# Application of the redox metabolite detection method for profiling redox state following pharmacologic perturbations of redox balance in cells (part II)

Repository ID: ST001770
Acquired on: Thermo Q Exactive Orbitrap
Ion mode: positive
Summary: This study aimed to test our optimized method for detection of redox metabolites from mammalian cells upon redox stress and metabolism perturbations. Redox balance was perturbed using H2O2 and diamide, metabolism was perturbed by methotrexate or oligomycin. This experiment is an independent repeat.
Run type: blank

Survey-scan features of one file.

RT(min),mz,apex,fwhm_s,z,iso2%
7.92,180.102,4.1e4,20,-,-
7.92,252.928,4.1e4,9,-,-
7.92,446.168,3.5e4,17,-,-
7.92,392.288,3.5e4,13,-,-
7.96,226.159,5.0e4,35,-,-
7.96,251.070,4.5e4,22,-,-
7.96,663.453,4.4e4,11,-,-
7.96,155.047,3.8e4,13,-,-
8.03,184.920,4.7e4,46,-,-
8.03,165.091,4.6e4,26,-,-
8.03,206.067,4.2e4,26,-,-
8.03,186.113,4.2e4,9,-,-
8.03,188.027,3.8e4,11,-,-
8.07,294.227,4.6e4,26,-,-
8.07,174.113,4.6e4,24,-,-
8.07,193.123,4.4e4,17,-,-
8.07,192.168,4.3e4,13,-,-
8.07,225.185,4.1e4,11,-,-
8.07,236.081,3.7e4,9,-,-
8.07,308.279,3.3e4,7,-,-
8.07,200.128,3.0e4,9,-,-
8.11,225.196,5.5e4,155,-,-
8.11,127.075,5.1e4,35,-,-
8.11,123.080,5.0e4,31,-,-
8.11,105.074,4.9e4,20,-,-
8.11,224.165,4.3e4,13,-,-
8.11,613.181,4.3e4,20,-,-
8.11,164.067,4.2e4,13,-,-
8.11,212.143,3.7e4,33,-,-
8.11,173.081,3.2e4,9,-,-
8.14,304.175,5.2e4,70,-,-
8.14,198.185,5.1e4,11,-,-
8.14,102.128,5.0e4,13,-,-
8.14,200.165,4.7e4,15,-,-
8.14,255.232,4.5e4,37,-,-
8.14,115.075,4.5e4,44,-,-
8.14,259.190,4.4e4,31,-,-
8.14,451.303,4.4e4,11,-,-
8.14,350.326,4.3e4,33,-,-
8.14,198.113,4.3e4,11,-,-
8.14,137.096,4.1e4,35,-,-
8.14,226.107,4.0e4,11,-,-
8.14,129.957,3.9e4,20,-,-
8.14,157.134,3.8e4,24,-,-
8.14,649.606,3.7e4,13,-,-
8.14,233.211,3.5e4,13,-,-
8.14,180.160,3.5e4,11,-,-
8.14,188.092,3.3e4,9,-,-
8.18,336.326,5.4e4,46,-,-
8.18,179.092,4.5e4,9,-,-
8.18,280.175,4.4e4,9,-,-
8.22,524.265,3.1e4,13,-,-
8.25,121.101,4.2e4,11,-,-
8.25,344.034,4.1e4,11,-,-
8.25,143.040,3.9e4,15,-,-
8.25,277.179,3.5e4,11,-,-
8.25,173.117,3.2e4,9,-,-
8.29,198.124,5.4e4,76,-,-
8.29,193.134,3.9e4,20,-,-
8.29,371.315,3.9e4,11,-,-
8.29,187.058,3.0e4,9,-,-
8.29,245.149,2.7e4,11,-,-
8.29,227.128,2.6e4,9,-,-
8.33,327.078,4.6e4,20,-,-
8.33,326.147,4.5e4,11,-,-
8.33,357.989,3.8e4,11,-,-
8.33,206.067,3.7e4,13,-,-
8.33,199.133,3.4e4,22,-,-
8.33,127.112,3.4e4,20,-,-
8.36,211.097,5.0e4,33,-,-
8.36,139.017,4.4e4,9,-,-
8.36,833.847,4.0e4,11,-,-
8.36,229.143,3.4e4,11,-,-
8.36,663.453,3.3e4,11,-,-
8.36,199.096,2.8e4,11,-,-
8.40,109.101,5.0e4,50,-,-
8.40,160.097,4.9e4,81,-,-
8.40,135.080,4.2e4,15,-,-
8.43,414.850,4.2e4,11,-,-
8.43,139.017,3.9e4,15,-,-
8.43,624.235,3.9e4,11,-,-
8.43,205.144,3.4e4,20,-,-
8.43,214.180,3.4e4,26,-,-
8.43,153.051,3.0e4,9,-,-
8.47,156.077,4.8e4,31,-,-
8.47,164.067,4.7e4,20,-,-
8.47,446.168,4.4e4,28,-,-
8.47,335.157,4.0e4,13,-,-
8.47,173.081,4.0e4,9,-,-
8.47,218.139,3.9e4,17,-,-
8.47,371.315,3.8e4,9,-,-
8.47,237.170,3.8e4,33,-,-
8.47,198.113,3.6e4,9,-,-
8.47,186.149,3.4e4,11,-,-
8.51,117.102,4.9e4,9,-,-
8.51,270.148,4.7e4,9,-,-
8.54,139.017,4.8e4,24,-,-
8.58,208.939,5.2e4,26,-,-
8.58,170.129,4.6e4,17,-,-
8.58,267.172,4.3e4,24,-,-
